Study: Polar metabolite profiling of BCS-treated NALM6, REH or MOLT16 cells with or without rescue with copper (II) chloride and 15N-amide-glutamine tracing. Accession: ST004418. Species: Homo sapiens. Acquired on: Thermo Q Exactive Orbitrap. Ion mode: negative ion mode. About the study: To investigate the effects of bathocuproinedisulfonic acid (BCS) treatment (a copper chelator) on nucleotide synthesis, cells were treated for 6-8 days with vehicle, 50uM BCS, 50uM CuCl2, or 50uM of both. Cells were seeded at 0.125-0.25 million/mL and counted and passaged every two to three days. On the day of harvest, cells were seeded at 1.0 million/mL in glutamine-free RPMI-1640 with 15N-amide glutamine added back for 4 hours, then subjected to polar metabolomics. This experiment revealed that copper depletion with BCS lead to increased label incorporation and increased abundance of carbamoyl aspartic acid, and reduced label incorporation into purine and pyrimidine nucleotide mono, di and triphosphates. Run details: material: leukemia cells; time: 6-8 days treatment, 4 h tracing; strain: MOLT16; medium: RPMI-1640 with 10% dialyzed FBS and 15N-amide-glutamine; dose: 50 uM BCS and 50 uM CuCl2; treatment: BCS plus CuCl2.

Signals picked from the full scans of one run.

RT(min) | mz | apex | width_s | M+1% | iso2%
10.93 | 218.031 | 1.7e5 | 12 | - | -
10.96 | 74.025 | 7.4e5 | 22 | - | -
10.96 | 72.993 | 3.7e5 | 19 | - | -
10.96 | 289.033 | 2.9e5 | 13 | - | -
10.96 | 115.042 | 1.8e5 | 21 | - | -
10.96 | 388.022 | 1.6e5 | 12 | - | -
10.98 | 365.084 | 1.0e6 | 14 | - | -
10.98 | 135.072 | 6.2e5 | 6 | - | -
10.98 | 310.989 | 4.3e5 | 9 | - | -
10.98 | 185.988 | 3.4e5 | 15 | - | -
10.98 | 134.989 | 3.4e5 | 4 | - | -
10.98 | 338.074 | 3.1e5 | 19 | - | -
10.98 | 366.971 | 2.5e5 | 10 | - | -
10.98 | 146.011 | 2.5e5 | 10 | - | -
10.98 | 110.993 | 2.5e5 | 21 | - | -
10.98 | 361.042 | 1.9e5 | 11 | - | -
10.98 | 149.011 | 1.8e5 | 9 | - | -
10.98 | 185.113 | 1.5e5 | 28 | - | -
10.98 | 115.078 | 1.5e5 | 15 | - | -
11.01 | 351.038 | 2.4e6 | 23 | - | -
11.01 | 379.033 | 2.3e6 | 24 | - | -
11.01 | 124.000 | 1.9e6 | 4 | - | -
11.01 | 307.048 | 1.6e6 | 19 | - | -
11.01 | 279.053 | 1.5e6 | 22 | 11 | -
11.01 | 406.032 | 1.5e6 | 6 | - | -
11.01 | 117.021 | 1.5e6 | 18 | - | -
11.01 | 88.988 | 1.5e6 | 4 | - | -
11.01 | 164.058 | 1.1e6 | 6 | - | -
11.01 | 199.984 | 1.1e6 | 21 | 13 | -
11.01 | 424.042 | 1.0e6 | 9 | - | -
11.01 | 389.018 | 8.8e5 | 9 | - | -
11.01 | 155.994 | 7.8e5 | 6 | - | -
11.01 | 378.037 | 7.0e5 | 4 | - | -
11.01 | 306.052 | 5.9e5 | 4 | - | -
11.01 | 161.011 | 5.7e5 | 59 | - | -
11.01 | 382.966 | 5.2e5 | 4 | - | -
11.01 | 217.036 | 4.7e5 | 4 | - | -
11.01 | 423.255 | 4.6e5 | 10 | - | -
11.01 | 422.798 | 4.4e5 | 7 | - | -
11.01 | 239.004 | 4.0e5 | 3 | - | -
11.01 | 278.057 | 4.0e5 | 6 | - | -
11.01 | 458.902 | 3.8e5 | 3 | - | -
11.01 | 286.920 | 3.7e5 | 4 | - | -
11.01 | 602.988 | 3.6e5 | 21 | - | -
11.01 | 452.994 | 3.6e5 | 31 | 12 | -
11.01 | 78.959 | 3.5e5 | 6 | - | -
11.01 | 276.988 | 3.3e5 | 17 | - | -
11.01 | 208.047 | 3.2e5 | 7 | - | -
11.01 | 198.005 | 3.2e5 | 13 | - | -
11.01 | 122.993 | 2.9e5 | 19 | - | -
11.01 | 237.026 | 2.9e5 | 7 | - | -
11.01 | 321.027 | 2.7e5 | 6 | - | -
11.01 | 108.005 | 2.5e5 | 4 | - | -
11.01 | 440.999 | 2.5e5 | 16 | - | -
11.01 | 199.992 | 2.5e5 | 13 | - | -
11.01 | 580.957 | 2.4e5 | 4 | - | -
11.01 | 452.050 | 2.4e5 | 9 | - | -
11.01 | 73.030 | 2.2e5 | 15 | - | -
11.01 | 247.047 | 2.1e5 | 6 | - | -
11.01 | 249.043 | 1.9e5 | 3 | - | -
11.01 | 304.996 | 1.9e5 | 4 | - | -
11.01 | 277.944 | 1.8e5 | 3 | - | -
11.01 | 277.037 | 1.8e5 | 7 | - | -
11.01 | 202.037 | 1.7e5 | 4 | - | -
11.01 | 426.982 | 1.6e5 | 7 | - | -
11.01 | 311.063 | 1.6e5 | 22 | - | -
11.01 | 249.062 | 1.5e5 | 9 | - | -
11.03 | 228.997 | 8.8e5 | 7 | - | -
11.03 | 582.077 | 2.0e5 | 13 | - | -
11.03 | 366.087 | 1.9e5 | 10 | - | -
11.03 | 573.107 | 1.7e5 | 9 | - | -
11.07 | 545.970 | 4.0e5 | 15 | 41 | 45
11.08 | 264.474 | 1.6e6 | 12 | - | -
11.08 | 529.955 | 1.5e6 | 16 | - | -
11.08 | 257.982 | 1.2e6 | 3 | - | -
11.08 | 367.487 | 9.3e5 | 10 | 39 | -
11.08 | 381.048 | 5.2e5 | 4 | - | -
11.08 | 516.975 | 3.8e5 | 7 | 24 | -
11.08 | 424.055 | 3.3e5 | 6 | - | -
11.08 | 380.036 | 3.1e5 | 8 | - | -
11.08 | 242.177 | 2.8e5 | 26 | - | -
11.08 | 352.042 | 2.7e5 | 18 | - | -
11.08 | 260.993 | 2.2e5 | 42 | - | -
11.08 | 427.055 | 2.1e5 | 5 | - | -
11.08 | 587.980 | 2.1e5 | 12 | 20 | -
11.10 | 392.904 | 9.5e5 | 13 | - | -
11.10 | 319.044 | 2.7e5 | 19 | - | -
11.10 | 138.021 | 1.8e6 | 168 | - | -
11.10 | 89.025 | 1.5e6 | 47 | - | -
11.10 | 72.993 | 1.2e6 | 15 | - | -
11.10 | 534.971 | 7.8e5 | 14 | 20 | -
11.10 | 422.985 | 4.7e5 | 22 | - | -
11.10 | 332.063 | 4.5e5 | 19 | - | -
11.10 | 130.024 | 2.8e5 | 28 | - | -
11.10 | 273.026 | 2.7e5 | 18 | - | -
11.10 | 421.999 | 2.6e5 | 16 | - | -
11.10 | 423.070 | 2.5e5 | 19 | - | -
11.10 | 260.861 | 2.4e5 | 6 | - | -
11.10 | 190.037 | 2.1e5 | 47 | - | -
11.10 | 290.008 | 2.0e5 | 6 | - | -
